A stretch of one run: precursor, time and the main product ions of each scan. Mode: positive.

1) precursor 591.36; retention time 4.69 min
309.2441  366,
427.0319  196,
455.2308  246,
503.7927  279,
505.1954  185,
505.8397  1000,
506.8110  804,
528.0969  534,
529.1116  421,
545.2875  186,
546.2161  250,
547.2010  498,
552.7981  329,
555.0717  343,
559.0476  193,
572.3287  307,
573.0294  997,
574.0648  417

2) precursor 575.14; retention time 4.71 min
424.6989  191,
459.3878  161,
489.8560  1000,
490.8238  452,
511.2015  216,
512.1389  569,
515.9611  145,
516.9823  139,
525.6709  169,
529.1038  221,
530.0280  190,
531.0367  294,
536.8643  149,
538.8906  586,
546.2917  173,
556.3458  419,
557.0944  580,
557.8207  245

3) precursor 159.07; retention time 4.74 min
60.9416  55,
98.9504  1000,
102.9010  122,
114.8859  41,
116.9819  571,
130.9341  157

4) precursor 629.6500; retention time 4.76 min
303.3044  308,
518.0179  173,
543.2269  330,
543.9761  653,
545.0109  837,
547.4469  172,
557.6000  226,
562.5759  182,
565.8651  542,
567.0295  502,
571.3973  208,
584.5145  370,
585.3916  244,
586.2717  278,
593.0812  457,
593.8673  407,
611.1860  1000,
612.1293  475

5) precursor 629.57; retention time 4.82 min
215.1215  269,
481.9883  137,
518.8961  143,
543.8867  629,
544.8455  899,
565.2365  197,
565.8862  378,
566.8810  492,
572.1670  273,
584.4233  227,
585.3781  148,
592.6871  255,
593.7184  541,
597.2993  213,
610.9243  688,
611.5884  1000,
612.6928  186,
620.7051  194

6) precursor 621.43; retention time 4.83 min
295.1666  252,
495.3354  1000,
496.3295  356,
523.2637  247,
524.6780  238,
535.9341  981,
536.9385  870,
540.0634  388,
541.0454  297,
557.8513  901,
558.8970  691,
562.9900  234,
572.7521  292,
578.5247  269,
584.7702  488,
585.7305  442,
602.6027  472,
603.4684  640

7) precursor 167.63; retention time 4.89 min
94.8686  1000,
122.9836  490,
148.9890  335

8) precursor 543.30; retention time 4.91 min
305.2879  217,
349.1946  226,
393.2466  229,
445.0825  223,
455.2075  354,
457.9346  1000,
459.0288  348,
475.0957  188,
479.8828  566,
481.2585  312,
497.5315  242,
498.3132  185,
499.3380  425,
507.1957  318,
511.4885  283,
524.2413  282,
525.0619  923,
526.0487  276

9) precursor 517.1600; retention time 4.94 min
188.9952  115,
221.1106  172,
295.1285  161,
371.1719  198,
397.0659  137,
431.7660  638,
432.9732  147,
450.2573  167,
471.4497  153,
473.5255  120,
474.1909  114,
478.9341  131,
480.9439  158,
481.7633  144,
485.4116  289,
499.0313  1000,
500.2625  310,
507.8843  146

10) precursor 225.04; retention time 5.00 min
139.8597  59,
179.1508  43,
197.1769  49,
207.1873  161,
208.9694  1000,
211.0082  205

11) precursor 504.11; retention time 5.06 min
177.0699  209,
221.0419  209,
281.0193  594,
282.0171  1000,
298.7474  323,
299.8864  297,
309.2266  169,
359.0315  111,
415.0636  206,
416.1112  422,
418.8478  314,
440.9806  325,
458.7408  173,
459.4420  150,
460.3988  113,
467.9357  152,
485.0631  153,
486.1148  412

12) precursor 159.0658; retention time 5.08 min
60.9538  57,
98.9539  1000,
103.0128  127,
113.0173  58,
114.9919  59,
116.9501  580,
130.9668  188,
140.9817  46

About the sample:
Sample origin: Glutamicibacter arilaitensis and Penicillium sp.
Acquired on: LTQ FT
Preparation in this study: Cultures on cheese curd medium extracted with butanol:acid or methanol; LC-MS/MS on an LTQ FT instrument.
Sample: method: LTQ FT, LC-MS/MS; extract: methanol; medium: cheese curd medium; strain: G. arilaitensis JB182 with Penicillium sp. 12
Dataset: Interkingdom Microbial Interactions from Bayley Hazen Blue Cheese
